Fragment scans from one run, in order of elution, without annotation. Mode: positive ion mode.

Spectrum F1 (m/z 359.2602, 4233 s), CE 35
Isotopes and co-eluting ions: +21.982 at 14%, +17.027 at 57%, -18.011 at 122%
104.8960 21
149.1659 20
162.9183 28
233.2657 39
246.9372 22
251.2466 96
265.2787 63
295.1465 28
299.2252 21
313.0759 40
323.3531 90
328.1359 31
341.2415 999
345.3180 23

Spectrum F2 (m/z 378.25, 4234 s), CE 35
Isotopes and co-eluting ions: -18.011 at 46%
118.9534 176
122.9749 104
137.0446 159
139.0360 82
144.9409 74
149.0553 159
151.1280 85
153.0532 74
169.1224 283
211.1633 73
216.8773 207
265.2479 99
269.3167 103
273.1314 76
289.0320 234
290.1946 67
294.0933 78
304.1817 72
315.2240 66
320.1894 72
329.0723 209
332.6975 265
337.1665 149
342.9418 387
346.8529 238
360.1063 999
360.9760 833
363.1839 74

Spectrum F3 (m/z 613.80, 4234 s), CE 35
239.1144 633
267.1525 594
381.3254 619
404.7451 430
406.9252 452
422.4401 200
485.0090 660
525.0802 318
525.9357 268
554.3776 187
572.8873 999
585.4577 606
595.4313 661
596.6952 293

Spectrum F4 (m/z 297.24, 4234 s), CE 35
184.8811 29
221.2195 24
225.2662 25
237.2887 43
261.2820 67
269.2180 26
279.2814 999

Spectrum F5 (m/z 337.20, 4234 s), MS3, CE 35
117.0284 134
130.8495 120
162.8225 31
164.9920 56
170.9760 58
173.2293 78
192.8477 92
195.1082 64
201.1451 60
205.0090 32
213.0118 159
221.2064 21
225.1507 53
227.4111 99
228.9170 24
237.2379 137
255.1061 46
259.2296 113
261.3173 131
265.3799 85
267.2586 135
269.2421 55
275.3783 27
279.2384 179
301.2955 172
318.8466 151
319.4783 999

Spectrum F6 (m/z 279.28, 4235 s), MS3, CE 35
96.8958 184
104.9361 52
131.1517 52
135.0696 159
137.0821 115
139.4282 88
147.3391 136
149.2138 149
151.0108 143
158.9551 227
163.1478 130
169.0200 303
181.1673 129
183.2114 366
184.9946 56
203.3269 250
215.1644 94
217.2634 189
221.3667 161
223.7681 71
233.3515 193
235.2301 117
236.3420 95
237.4079 356
243.2537 371
250.3759 71
260.4136 189
261.2133 999

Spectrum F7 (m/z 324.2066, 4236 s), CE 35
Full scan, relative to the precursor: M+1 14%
212.1079 29
268.1340 999

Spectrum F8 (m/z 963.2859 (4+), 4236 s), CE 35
934.1359 134
984.7065 93
1137.2212 71
1853.1410 89
1854.0377 146
1899.4573 79
1909.1155 202
1914.9911 999
1930.8812 128
1933.1127 287
1944.2262 507
1947.5155 74
1950.3676 951
1952.3632 266
1953.4514 380
1957.5106 105
1965.6843 106
1969.3719 519
1970.2269 355
1976.7756 411
1978.0974 442
1981.0167 233
1982.5001 76
1989.8436 352
1991.3966 550
1995.1527 234
1995.9900 84
1999.3969 78

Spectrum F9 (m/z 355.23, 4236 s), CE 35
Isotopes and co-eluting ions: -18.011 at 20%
157.1345 42
210.8935 31
213.1063 23
225.1255 57
309.2076 22
313.7936 199
319.3064 27
320.1277 24
327.1747 47
331.6692 75
337.3360 999
348.9824 58

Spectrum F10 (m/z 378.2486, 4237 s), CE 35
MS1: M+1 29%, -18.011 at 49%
112.9664 50
122.9837 196
133.0957 106
144.9796 372
153.0110 79
163.2064 93
175.0598 115
198.0134 62
204.2195 39
221.9760 82
225.2297 62
239.0775 42
256.2475 54
271.2709 63
289.0525 183
291.0431 96
311.1732 86
320.1449 60
329.2826 266
333.0278 61
334.2687 42
337.0678 78
342.0509 45
342.9319 374
349.8106 42
357.3257 92
360.0302 637
360.8352 999

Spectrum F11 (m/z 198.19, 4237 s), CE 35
66.9032 196
68.8857 116
71.0225 154
81.0501 175
83.0136 999
84.9740 148
85.9962 187
92.9946 178
95.0282 346
97.0297 678
107.0340 622
108.9457 130
110.0643 169
110.9323 246
114.0605 219
120.8907 502
124.1425 55
124.8792 63
127.9381 246
135.1643 86
142.1614 70
151.9850 141
156.8001 498
167.0884 106
169.9568 165
177.0774 304
180.0101 669
181.0649 104

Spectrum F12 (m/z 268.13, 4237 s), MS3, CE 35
212.0568 999
252.2001 77

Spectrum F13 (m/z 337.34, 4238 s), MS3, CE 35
104.8736 52
121.0187 35
132.9845 52
144.9146 43
175.0688 23
185.1498 166
186.9295 72
195.1050 24
209.0952 120
227.1180 66
240.9802 33
243.4192 93
254.9699 165
261.5148 161
265.0828 70
277.1295 125
301.3329 120
309.3743 89
319.3592 999

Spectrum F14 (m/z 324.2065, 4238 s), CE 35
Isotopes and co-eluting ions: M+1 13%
212.0662 40
268.2450 999

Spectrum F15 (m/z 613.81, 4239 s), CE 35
267.0540 103
297.0837 324
330.9327 113
337.2651 103
346.4070 123
358.2099 995
383.3597 173
425.2914 103
426.2056 313
440.0986 315
443.1578 370
445.3395 405
465.2008 113
516.6800 73
517.4626 173
553.6668 516
557.6614 564
568.1356 83
576.9619 244
595.9266 999
596.6061 95

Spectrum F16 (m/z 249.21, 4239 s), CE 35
94.8636 38
114.8607 380
116.9474 256
132.8738 31
173.0269 999
176.1075 30
189.0933 55
191.0813 43
193.2309 49
204.8620 21
213.1115 41
227.2627 81
231.0580 192
237.9029 47

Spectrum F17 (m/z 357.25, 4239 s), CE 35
241.1704 22
245.0287 42
315.8704 39
321.3365 114
339.2501 999
340.1974 40

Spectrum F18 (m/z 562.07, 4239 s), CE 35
194.8022 125
202.1531 181
231.0524 135
304.3495 114
334.3060 172
345.2930 357
356.2754 313
361.3998 389
371.3047 134
411.4188 571
417.3824 133
457.0429 453
473.1834 86
478.1605 650
497.9327 335
503.7031 501
509.3513 252
513.2787 395
515.5761 910
516.3441 454
517.0184 642
526.3683 540
527.1011 537
530.4847 453
543.2682 268
544.4760 999
545.1060 405

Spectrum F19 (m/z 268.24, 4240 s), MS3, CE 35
212.0996 999
252.1414 58

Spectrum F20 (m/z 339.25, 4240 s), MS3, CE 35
104.8073 34
156.8343 35
193.0877 30
213.1609 52
229.3397 35
245.1948 29
253.3083 34
267.1693 29
283.3074 25
297.5718 39
303.4804 74
321.4021 999

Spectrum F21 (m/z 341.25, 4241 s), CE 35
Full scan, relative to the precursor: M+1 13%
114.1450 24
121.0362 49
161.1800 26
184.1144 21
247.2244 59
263.1917 21
295.1843 27
299.2695 47
323.3428 999

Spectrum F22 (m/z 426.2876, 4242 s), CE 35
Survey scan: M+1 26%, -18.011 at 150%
129.0650 37
197.2357 48
198.9658 27
209.1626 50
216.7649 42
219.2180 35
245.2749 107
256.1635 37
259.2838 108
291.1033 81
296.2539 29
313.3221 27
336.1845 66
338.7186 98
357.2759 39
369.2623 141
372.7175 115
377.3385 27
378.0638 99
380.2431 57
382.8153 54
385.0073 110
391.1880 48
395.1602 91
407.0609 38
408.1464 999
409.1414 503
417.4397 43

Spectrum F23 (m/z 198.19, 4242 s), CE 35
68.9464 383
70.9765 187
74.0712 112
79.0260 323
83.0042 999
85.9288 111
91.0793 64
92.8726 216
94.9916 463
98.8660 67
99.9542 117
107.0601 714
109.0155 158
109.9773 91
110.9999 499
120.9796 781
124.0194 108
125.0132 73
128.1160 137
133.1214 129
137.0855 212
138.9264 126
139.9585 50
151.9356 116
156.9690 284
180.0868 749
181.2193 106
183.0723 95

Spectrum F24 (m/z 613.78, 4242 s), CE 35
208.9940 108
235.9582 75
277.1125 100
314.3153 48
383.3063 60
394.4659 106
407.2317 184
415.2386 195
423.2813 185
455.3000 59
467.3011 61
488.5129 91
493.4919 164
494.2502 231
499.4970 282
503.3778 105
505.5771 59
523.5483 157
538.3022 163
556.0349 267
558.4041 124
570.2496 656
578.1633 82
585.0406 43
595.1982 999
595.9542 231

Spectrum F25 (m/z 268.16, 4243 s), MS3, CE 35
212.0441 999
252.1451 68

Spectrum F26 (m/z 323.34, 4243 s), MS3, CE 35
121.2665 104
125.1352 52
133.0218 45
149.1862 45
163.0841 140
165.1931 64
185.2398 61
190.9288 64
209.0457 141
210.9637 114
216.9394 67
227.2290 80
243.3152 38
244.9639 135
255.4947 198
263.1154 82
269.1778 92
279.3815 212
281.2242 295
287.1575 41
295.1605 61
305.1349 999
320.4151 34

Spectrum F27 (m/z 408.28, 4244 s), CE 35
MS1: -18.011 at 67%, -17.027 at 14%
151.0620 162
154.9560 112
169.0840 75
181.1240 191
189.1253 70
196.9846 48
214.7665 177
239.1145 55
254.1993 23
269.2395 29
283.2126 132
297.0617 41
305.2237 78
306.3527 50
317.7688 30
319.2840 145
323.0931 102
337.2231 181
337.8403 38
341.1675 611
354.1072 60
359.2646 174
367.0141 127
372.3588 63
388.9547 260
390.3620 999
391.4698 415
399.4556 289

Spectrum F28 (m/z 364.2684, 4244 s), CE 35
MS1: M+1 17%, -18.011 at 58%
111.1096 48
139.0106 116
142.9150 62
235.1139 106
247.8953 76
269.3154 79
275.1130 30
277.3373 33
279.0438 30
285.0258 98
287.0744 126
304.3613 88
305.1582 570
306.2961 33
311.8090 65
315.2701 158
328.9743 305
333.3115 106
344.0627 36
346.3267 999
347.1341 798

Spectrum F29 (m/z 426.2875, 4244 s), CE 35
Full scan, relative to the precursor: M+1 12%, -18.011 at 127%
136.9304 94
185.1928 70
208.9238 95
223.1652 145
237.1435 157
253.2697 285
266.9677 50
276.1243 229
280.8417 113
299.9848 60
308.7046 150
328.3714 430
331.7649 57
336.1003 130
337.6726 109
349.2435 223
351.0316 122
356.4293 67
357.4408 130
373.3007 208
378.3586 258
382.2601 130
384.6959 150
385.3172 423
403.1587 186
408.2852 999
409.2213 645
409.8940 99

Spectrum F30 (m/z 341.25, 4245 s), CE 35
135.1130 31
247.1745 36
299.0447 21
305.3253 34
323.2368 999

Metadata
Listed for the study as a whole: food metagenome, blank sample
MS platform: LTQ-FT (Thermo Fisher Scientific)
This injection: food: Yogurt; organism: food metagenome
Data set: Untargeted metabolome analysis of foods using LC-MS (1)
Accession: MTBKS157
